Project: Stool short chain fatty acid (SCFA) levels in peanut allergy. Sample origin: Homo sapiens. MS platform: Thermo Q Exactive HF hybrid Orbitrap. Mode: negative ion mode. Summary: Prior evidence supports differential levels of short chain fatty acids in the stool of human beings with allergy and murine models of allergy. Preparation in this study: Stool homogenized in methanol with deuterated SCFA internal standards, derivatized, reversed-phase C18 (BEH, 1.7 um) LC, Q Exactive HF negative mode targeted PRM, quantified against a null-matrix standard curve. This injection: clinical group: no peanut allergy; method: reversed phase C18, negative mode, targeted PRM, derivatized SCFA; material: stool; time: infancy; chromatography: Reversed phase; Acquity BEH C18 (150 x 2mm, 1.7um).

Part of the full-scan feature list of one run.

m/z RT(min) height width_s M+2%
235.120 7.47 1.3e4 3 -
233.004 7.47 8.0e3 3 -
184.918 7.47 7.2e3 24 -
291.866 7.48 5.5e3 8 -
219.845 7.49 9.1e3 62 -
329.007 7.49 6.6e3 9 -
261.893 7.49 5.9e3 7 -
314.874 7.49 5.8e3 12 -
155.865 7.49 5.4e3 18 -
221.842 7.49 7.2e3 37 -
174.998 7.50 8.7e3 6 -
196.922 7.50 1.6e4 76 -
339.909 7.50 6.5e3 25 -
160.982 7.50 5.7e3 15 -
168.980 7.51 5.8e3 4 -
301.032 7.51 5.4e3 12 -
291.110 7.51 6.2e3 2 -
212.911 7.51 5.8e3 3 -
259.856 7.52 6.5e3 51 -
393.196 7.52 5.6e3 3 -
313.012 7.52 5.5e3 16 -
204.041 7.52 1.2e4 5 -
190.993 7.52 8.2e3 3 -
194.906 7.53 9.1e3 65 -
292.011 7.53 8.3e3 44 -
337.116 7.53 6.1e3 3 -
233.004 7.53 6.0e3 2 -
399.921 7.53 5.5e3 6 -
239.125 7.53 1.1e4 3 -
445.123 7.53 9.0e3 2 -
164.928 7.53 6.4e3 3 -
305.007 7.53 5.5e3 6 -
185.006 7.53 5.5e3 14 -
170.833 7.54 1.8e4 64 -
277.995 7.54 6.7e3 43 -
242.875 7.54 6.2e3 21 -
345.038 7.54 6.6e3 16 -
215.013 7.54 5.5e3 9 -
263.015 7.55 5.5e3 17 -
180.812 7.55 5.4e3 9 -
249.154 7.55 9.9e3 4 -
164.046 7.56 8.2e3 44 -
291.884 7.56 7.2e3 64 -
355.862 7.56 5.6e3 10 -
439.102 7.56 5.5e3 2 -
179.034 7.57 1.7e4 10 -
190.993 7.57 7.8e3 3 -
170.987 7.57 1.1e4 3 -
318.875 7.57 6.1e3 42 -
225.016 7.58 5.5e3 3 -
177.865 7.58 5.4e3 9 -
174.996 7.59 7.9e3 24 -
304.918 7.59 1.1e4 7 -
436.878 7.60 6.0e3 20 -
267.887 7.60 5.3e3 4 -
331.003 7.60 5.4e3 3 -
276.022 7.60 8.3e3 2 -
226.901 7.60 8.0e3 16 -
200.129 7.61 1.4e4 5 -
395.035 7.61 6.3e3 9 -
170.987 7.61 1.1e4 9 -
303.041 7.61 7.7e3 3 -
160.915 7.61 5.5e3 3 -
316.135 7.62 1.2e4 17 -
159.938 7.63 5.4e3 3 -
326.989 7.63 6.6e3 16 -
221.842 7.64 5.8e3 10 -
308.137 7.65 1.9e4 3 -
362.876 7.65 1.2e4 66 -
262.976 7.66 1.7e4 22 -
287.913 7.66 5.4e3 6 -
300.992 7.66 5.4e3 5 -
263.015 7.66 6.5e3 7 -
391.002 7.66 6.3e3 11 -
203.844 7.67 1.2e4 44 -
226.901 7.67 7.6e3 21 -
177.844 7.67 5.5e3 5 -
174.998 7.67 6.8e3 8 -
164.897 7.67 5.6e3 5 -
329.007 7.67 5.5e3 4 -
321.912 7.68 5.3e3 14 -
161.913 7.69 7.6e3 64 -
235.864 7.70 1.1e4 4 -
190.993 7.70 9.4e3 6 -
372.903 7.70 6.2e3 8 -
370.887 7.70 6.1e3 59 -
321.904 7.70 5.5e3 15 -
222.984 7.70 5.4e3 11 -
235.990 7.71 1.7e4 24 -
298.888 7.71 7.0e3 9 -
256.847 7.71 5.8e3 7 -
171.102 7.71 2.2e4 27 -
207.984 7.71 7.2e3 28 -
223.028 7.72 1.6e4 3 -
288.045 7.72 6.0e3 2 -
246.937 7.72 5.7e3 5 -
241.039 7.72 2.2e4 3 -
393.196 7.72 8.6e3 2 -
179.071 7.72 6.9e3 7 -
266.079 7.72 5.7e3 2 -
160.915 7.72 5.6e3 3 -
185.081 7.72 5.6e3 7 -
190.993 7.73 8.8e3 2 -
384.995 7.74 5.5e3 12 -
360.188 7.75 1.3e4 3 -
315.128 7.75 1.0e4 24 -
353.025 7.75 6.5e3 13 -
213.015 7.75 2.5e4 125 -
184.897 7.75 5.9e3 12 -
305.918 7.75 5.8e3 37 -
261.893 7.75 5.7e3 11 -
269.845 7.75 5.4e3 2 -
266.925 7.75 8.0e3 4 -
199.097 7.76 6.5e3 3 -
429.860 7.76 6.3e3 12 -
292.909 7.76 8.0e3 65 -
395.035 7.76 7.3e3 21 -
333.914 7.76 6.7e3 2 -
185.968 7.77 9.7e3 4 -
416.184 7.77 8.1e3 2 -
311.017 7.77 5.5e3 5 -
413.201 7.77 7.7e3 3 -
168.980 7.77 5.8e3 18 -
216.937 7.78 1.1e4 66 -
295.882 7.78 5.4e3 11 -
308.137 7.79 2.4e4 3 -
190.993 7.79 1.1e4 4 -
294.982 7.80 1.2e4 19 -
314.875 7.80 6.6e3 9 -
292.987 7.80 6.2e3 23 -
185.027 7.80 5.8e3 8 -
168.923 7.80 5.7e3 3 -
181.011 7.80 5.5e3 13 -
257.919 7.80 5.4e3 7 -
166.926 7.80 9.2e3 3 -
289.937 7.80 5.9e3 3 -
287.913 7.80 5.8e3 5 -
355.106 7.80 5.4e3 2 -
284.072 7.81 1.2e4 3 -
230.900 7.81 7.2e3 4 -
184.918 7.81 6.2e3 9 -
189.113 7.82 2.1e4 26 -
207.008 7.82 5.8e3 12 -
296.089 7.82 6.7e3 2 -
301.032 7.82 5.6e3 15 -
182.977 7.82 7.8e3 55 -
267.887 7.82 5.5e3 11 -
170.987 7.83 1.2e4 7 -
166.926 7.83 9.7e3 12 -
164.928 7.83 8.0e3 8 -
265.011 7.84 7.4e3 52 -
240.911 7.84 6.1e3 4 -
180.813 7.84 5.9e3 3 -
168.836 7.85 1.3e4 65 -
285.037 7.85 5.6e3 3 -
321.121 7.86 1.6e4 3 -
235.993 7.86 1.5e4 2 -
316.071 7.86 1.2e4 4 -
215.014 7.86 6.2e3 12 -
315.008 7.86 6.1e3 11 -
343.090 7.87 1.2e4 3 -
250.103 7.88 2.5e4 3 -
355.021 7.88 5.4e3 5 -
201.906 7.88 1.5e4 133 -
252.994 7.88 5.8e3 7 -
231.009 7.89 7.2e3 25 -
164.928 7.89 9.2e3 6 -
157.050 7.89 6.1e3 7 -
322.998 7.89 7.8e3 6 -
183.007 7.89 6.2e3 4 -
199.097 7.90 6.2e3 8 -
329.956 7.91 7.8e3 12 -
382.163 7.91 7.4e3 3 -
259.856 7.91 6.2e3 11 -
179.071 7.91 5.9e3 10 -
229.011 7.91 1.6e4 24 -
256.986 7.91 9.3e3 17 -
170.987 7.92 1.3e4 6 -
288.992 7.92 1.0e4 17 -
227.011 7.92 7.4e3 13 -
308.891 7.92 1.8e4 3 -
235.862 7.92 1.8e4 19 -
206.007 7.92 1.6e4 3 -
398.148 7.92 9.0e3 3 -
266.948 7.93 1.5e4 3 -
223.092 7.93 9.2e3 3 -
328.948 7.93 8.3e3 3 -
326.989 7.93 7.7e3 21 -
300.859 7.93 6.8e3 2 -
321.192 7.93 5.4e3 3 -
311.017 7.93 5.4e3 4 -
201.015 7.93 1.7e4 3 -
266.115 7.93 1.3e4 4 -
237.945 7.93 8.7e3 3 -
298.862 7.93 8.0e3 3 -
332.923 7.93 6.0e3 8 -
252.013 7.93 1.5e4 4 -
310.888 7.93 1.4e4 3 -
276.144 7.93 7.6e3 2 -
253.031 7.93 6.9e3 59 -
